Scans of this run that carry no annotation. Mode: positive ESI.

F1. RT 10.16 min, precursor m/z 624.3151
> 393.9728 <5>
> 413.9751 <4>
> 433.2376 <4>
> 459.2168 <4>
> 460.2253 <8>
> 461.2268 <12>
> 462.2327 <8>
> 488.2496 <4>
> 533.2534 <6>
> 534.2562 <6>
> 540.0043 <6>
> 561.2848 <49>
> 562.2875 <40>
> 563.2877 <12>
> 621.3065 <100>
> 622.0292 <34>
> 622.3088 <74>
> 624.3121 <5>

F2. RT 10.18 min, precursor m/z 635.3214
> 127.1133 <6>
> 379.3141 <7>
> 459.2144 <6>
> 461.2299 <11>
> 462.2388 <8>
> 473.2418 <8>
> 515.2318 <6>
> 533.2589 <10>
> 534.2537 <5>
> 559.2725 <18>
> 560.2734 <7>
> 561.2840 <53>
> 562.2919 <20>
> 563.2942 <17>
> 565.3154 <6>
> 607.2876 <6>
> 620.3035 <9>
> 635.3218 <100>

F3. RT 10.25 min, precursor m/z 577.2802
> 406.2092 <7>
> 420.2357 <4>
> 421.2382 <8>
> 422.3178 <5>
> 433.2007 <5>
> 461.1929 <7>
> 475.2498 <8>
> 476.2218 <13>
> 477.2175 <6>
> 488.2082 <4>
> 489.2271 <10>
> 503.2419 <54>
> 504.2426 <27>
> 521.2557 <8>
> 549.2850 <65>
> 550.2921 <19>
> 575.4308 <5>
> 577.2797 <100>

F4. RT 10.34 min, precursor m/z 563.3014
> 224.1323 <2>
> 405.2118 <2>
> 433.1987 <7>
> 433.2401 <3>
> 434.1981 <2>
> 434.2460 <6>
> 435.2526 <13>
> 436.2610 <5>
> 447.2162 <8>
> 448.2208 <3>
> 461.2332 <3>
> 462.2406 <3>
> 507.2751 <6>
> 534.2650 <3>
> 535.2994 <12>
> 536.2716 <5>
> 536.3077 <4>
> 563.3010 <100>

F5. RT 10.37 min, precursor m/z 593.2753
> 208.1339 <3>
> 254.1002 <3>
> 421.2365 <7>
> 422.2468 <3>
> 452.2184 <4>
> 475.2429 <5>
> 488.2182 <7>
> 503.2425 <47>
> 504.2490 <20>
> 505.2315 <5>
> 521.2498 <6>
> 521.2896 <4>
> 549.2844 <20>
> 550.2863 <10>
> 551.2826 <3>
> 565.2698 <3>
> 566.2881 <4>
> 593.2748 <100>

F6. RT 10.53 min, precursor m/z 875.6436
> 337.1592 <10>
> 421.3285 <100>
> 422.3304 <42>
> 423.3349 <6>
> 477.3110 <35>
> 478.3151 <14>
> 479.3160 <6>

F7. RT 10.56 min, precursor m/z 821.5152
> 301.2106 <2>
> 365.1409 <3>
> 421.3282 <100>
> 422.3304 <34>
> 423.3368 <5>
> 517.2703 <3>
> 519.2950 <4>
> 520.2982 <4>
> 543.2869 <5>
> 545.3026 <3>
> 719.4715 <4>
> 819.5477 <3>
> 819.6492 <3>
> 821.5152 <19>

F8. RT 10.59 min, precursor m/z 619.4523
> 165.1151 <98>
> 227.9937 <32>
> 247.9297 <31>
> 267.1246 <38>
> 271.9317 <34>
> 331.9554 <51>
> 351.9552 <37>
> 393.9686 <46>
> 456.0085 <41>
> 463.2551 <36>
> 477.9846 <58>
> 495.2891 <40>
> 540.0103 <100>
> 558.0211 <44>
> 561.2863 <64>
> 562.3040 <50>
> 617.4339 <45>
> 619.4512 <79>

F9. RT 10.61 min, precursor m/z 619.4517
> 165.1145 <42>
> 204.9705 <21>
> 311.9446 <16>
> 327.2547 <15>
> 351.9553 <17>
> 393.9676 <33>
> 405.2605 <16>
> 415.9713 <17>
> 455.9881 <15>
> 475.9919 <35>
> 477.9913 <20>
> 495.2945 <48>
> 496.2905 <21>
> 540.0116 <58>
> 558.0128 <24>
> 561.2829 <26>
> 562.2797 <14>
> 619.4502 <100>

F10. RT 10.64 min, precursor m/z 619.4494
> 111.0409 <28>
> 129.0546 <59>
> 165.1119 <41>
> 166.1141 <28>
> 289.9415 <31>
> 327.2485 <61>
> 331.9545 <39>
> 393.9696 <47>
> 413.9779 <38>
> 415.9696 <32>
> 475.9929 <54>
> 477.9874 <51>
> 495.2925 <78>
> 533.2577 <29>
> 540.0061 <100>
> 561.2840 <42>
> 599.4496 <31>
> 619.4547 <80>

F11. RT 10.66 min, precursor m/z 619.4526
> 129.0527 <28>
> 165.1120 <29>
> 221.1279 <25>
> 285.9546 <27>
> 287.9472 <27>
> 290.9207 <36>
> 327.2489 <42>
> 331.9536 <30>
> 393.9690 <30>
> 475.9950 <30>
> 477.9897 <50>
> 495.2928 <76>
> 517.3541 <61>
> 539.9990 <59>
> 558.0187 <35>
> 561.2867 <49>
> 617.4303 <28>
> 619.4490 <100>

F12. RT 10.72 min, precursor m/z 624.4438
> 475.9886 <2>
> 495.2917 <9>
> 540.0091 <4>
> 621.4325 <100>
> 622.0297 <18>
> 622.4352 <68>
> 624.4457 <3>

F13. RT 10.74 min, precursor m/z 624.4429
> 495.2950 <2>
> 621.4344 <100>
> 622.0285 <14>
> 622.4368 <66>
> 624.4402 <3>

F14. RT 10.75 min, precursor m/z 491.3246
> 337.1541 <32>
> 421.3317 <82>
> 453.7922 <51>
> 489.8075 <37>
> 491.3208 <100>

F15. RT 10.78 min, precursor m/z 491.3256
> 242.2807 <17>
> 273.1528 <15>
> 421.3297 <34>
> 489.8126 <25>
> 491.3192 <100>

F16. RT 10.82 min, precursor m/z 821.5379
> 421.3319 <7>
> 819.5367 <5>
> 821.5353 <100>

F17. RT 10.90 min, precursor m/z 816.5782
> 129.0550 <32>
> 421.3286 <59>
> 455.3254 <30>
> 673.4207 <33>
> 747.5010 <100>
> 748.4996 <52>
> 816.5882 <48>

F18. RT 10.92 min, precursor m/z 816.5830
> 129.0533 <48>
> 183.1228 <52>
> 201.1114 <58>
> 255.1625 <28>
> 311.2509 <46>
> 327.2577 <43>
> 479.3688 <52>
> 747.4969 <100>
> 799.5475 <39>
> 816.5775 <71>

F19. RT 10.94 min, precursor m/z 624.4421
> 495.2935 <2>
> 621.4340 <100>
> 622.0305 <14>
> 622.4373 <53>
> 624.4408 <3>

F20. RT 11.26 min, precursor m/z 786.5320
> 123.0906 <10>
> 124.0868 <100>
> 125.0798 <12>
> 495.2519 <7>
> 663.4539 <4>
> 685.4354 <5>
> 686.4290 <5>

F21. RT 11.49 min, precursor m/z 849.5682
> 158.9618 <4>
> 509.3122 <3>
> 847.5596 <3>
> 849.5699 <100>

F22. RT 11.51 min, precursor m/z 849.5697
> 509.3095 <3>
> 577.3727 <1>
> 849.5678 <100>

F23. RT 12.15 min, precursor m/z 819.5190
> 313.2727 <8>
> 495.2917 <20>
> 496.3083 <7>
> 497.3064 <18>
> 497.3925 <5>
> 498.3180 <10>
> 751.5314 <100>
> 752.5341 <62>
> 753.5468 <23>
> 754.5549 <5>
> 773.5068 <9>
> 774.5010 <4>

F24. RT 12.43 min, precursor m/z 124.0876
> 123.0933 <27>
> 124.0870 <100>

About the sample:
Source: Cyanobacteria
Acquired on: maXis
Data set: Cyanobacteria Plate 32 33 34
Repository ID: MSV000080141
